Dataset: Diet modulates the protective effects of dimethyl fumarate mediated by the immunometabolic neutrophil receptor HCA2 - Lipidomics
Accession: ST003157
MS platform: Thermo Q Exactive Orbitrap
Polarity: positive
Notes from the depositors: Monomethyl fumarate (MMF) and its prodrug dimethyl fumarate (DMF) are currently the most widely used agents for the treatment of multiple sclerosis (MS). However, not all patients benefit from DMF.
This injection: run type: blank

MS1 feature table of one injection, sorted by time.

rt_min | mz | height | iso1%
15.71 | 975.820 | 7.6e3 | -
15.73 | 911.833 | 8.5e3 | -
15.73 | 1064.821 | 7.1e3 | -
15.76 | 496.875 | 9.3e3 | -
15.76 | 456.841 | 7.2e3 | -
15.78 | 593.600 | 3.3e4 | 43
15.81 | 615.582 | 2.5e4 | 44
15.81 | 310.311 | 7.5e3 | -
15.81 | 385.348 | 7.5e3 | -
15.81 | 965.806 | 7.2e3 | -
15.86 | 535.508 | 1.1e4 | -
15.88 | 1368.185 | 1.1e4 | 113
15.88 | 764.811 | 8.1e3 | -
15.88 | 1155.814 | 8.0e3 | -
15.88 | 897.881 | 7.5e3 | -
15.88 | 618.884 | 6.9e3 | -
15.88 | 943.814 | 6.8e3 | -
15.88 | 737.858 | 6.7e3 | -
15.93 | 867.878 | 8.0e3 | -
15.93 | 734.881 | 7.0e3 | -
15.96 | 1077.801 | 9.5e3 | -
15.96 | 464.895 | 8.0e3 | -
15.96 | 996.833 | 7.5e3 | -
15.96 | 390.959 | 7.3e3 | -
16.01 | 961.809 | 7.7e3 | -
16.03 | 772.618 | 8.7e3 | -
16.03 | 868.843 | 8.4e3 | -
16.03 | 1088.782 | 8.1e3 | -
16.03 | 696.850 | 7.3e3 | -
16.03 | 900.783 | 7.2e3 | -
16.05 | 903.823 | 1.6e4 | -
16.05 | 745.598 | 1.3e4 | -
16.05 | 922.761 | 9.1e3 | -
16.05 | 309.279 | 7.5e3 | -
16.05 | 816.830 | 7.0e3 | -
16.05 | 277.217 | 6.8e3 | -
16.08 | 1131.773 | 1.0e4 | -
16.08 | 740.643 | 9.8e3 | -
16.08 | 811.608 | 7.3e3 | -
16.08 | 870.802 | 7.2e3 | -
